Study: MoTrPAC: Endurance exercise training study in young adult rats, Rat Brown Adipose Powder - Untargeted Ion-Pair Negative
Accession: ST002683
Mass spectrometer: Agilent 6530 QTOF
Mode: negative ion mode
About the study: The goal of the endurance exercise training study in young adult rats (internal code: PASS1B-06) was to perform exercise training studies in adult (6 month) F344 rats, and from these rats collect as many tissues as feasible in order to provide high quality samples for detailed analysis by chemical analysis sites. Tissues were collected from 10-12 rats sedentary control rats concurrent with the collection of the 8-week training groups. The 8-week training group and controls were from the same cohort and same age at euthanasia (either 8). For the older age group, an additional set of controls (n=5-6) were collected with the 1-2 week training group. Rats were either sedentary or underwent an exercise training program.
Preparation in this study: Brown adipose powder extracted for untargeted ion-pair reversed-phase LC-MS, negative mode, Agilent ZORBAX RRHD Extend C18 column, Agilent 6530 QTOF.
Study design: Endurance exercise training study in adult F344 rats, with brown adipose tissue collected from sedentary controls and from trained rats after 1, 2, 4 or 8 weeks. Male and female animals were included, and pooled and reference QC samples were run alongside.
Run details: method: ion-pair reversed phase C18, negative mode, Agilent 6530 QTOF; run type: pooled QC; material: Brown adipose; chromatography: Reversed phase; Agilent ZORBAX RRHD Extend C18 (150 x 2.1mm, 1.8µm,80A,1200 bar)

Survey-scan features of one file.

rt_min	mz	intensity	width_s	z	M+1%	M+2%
14.70	734.391	4.4e3	5	1	34	-
14.70	685.413	4.0e3	4	-	-	-
14.70	568.086	3.4e3	10	-	-	-
14.70	283.254	3.2e3	29	-	-	-
14.70	902.232	2.9e3	9	-	-	-
14.70	275.161	2.4e3	5	-	-	-
14.70	475.159	2.3e3	6	-	-	-
14.70	591.165	2.0e3	4	-	-	-
14.70	554.283	2.0e3	18	-	-	-
14.70	395.153	1.9e3	7	-	-	-
14.70	731.602	1.7e3	12	-	-	-
14.72	496.300	6.1e3	5	-	-	-
14.72	652.061	5.6e3	10	-	-	-
14.72	389.299	5.5e3	5	-	-	-
14.72	603.290	3.2e3	4	-	-	-
14.72	644.311	2.3e3	8	-	-	-
14.72	1074.006	2.0e3	5	-	-	-
14.72	552.314	1.8e3	4	-	-	-
14.73	397.217	7.5e3	6	-	-	-
14.73	637.344	4.0e3	4	-	-	-
14.73	659.326	3.0e3	4	-	-	-
14.75	1096.014	2.0e3	6	-	-	-
14.77	497.316	2.0e3	16	-	-	-
14.78	911.765	5.9e3	4	-	-	-
14.78	1081.719	4.6e3	4	-	-	-
14.78	1160.952	3.9e3	6	-	-	-
14.78	561.357	3.8e3	14	-	-	-
14.78	1166.698	3.7e3	4	-	-	-
14.78	894.945	3.7e3	5	-	-	-
14.78	953.040	2.6e3	4	-	-	-
14.78	868.064	2.4e3	4	-	-	-
14.78	1123.006	2.0e3	15	-	-	-
14.78	552.084	1.9e3	4	-	-	-
14.78	568.312	1.7e3	15	-	-	-
14.78	637.064	1.7e3	5	-	-	-
14.78	1026.022	1.7e3	7	-	-	-
14.80	826.787	7.4e3	4	-	-	-
14.80	996.741	6.0e3	4	-	-	-
14.80	568.268	2.4e3	4	-	-	-
14.80	494.329	2.3e3	13	-	-	-
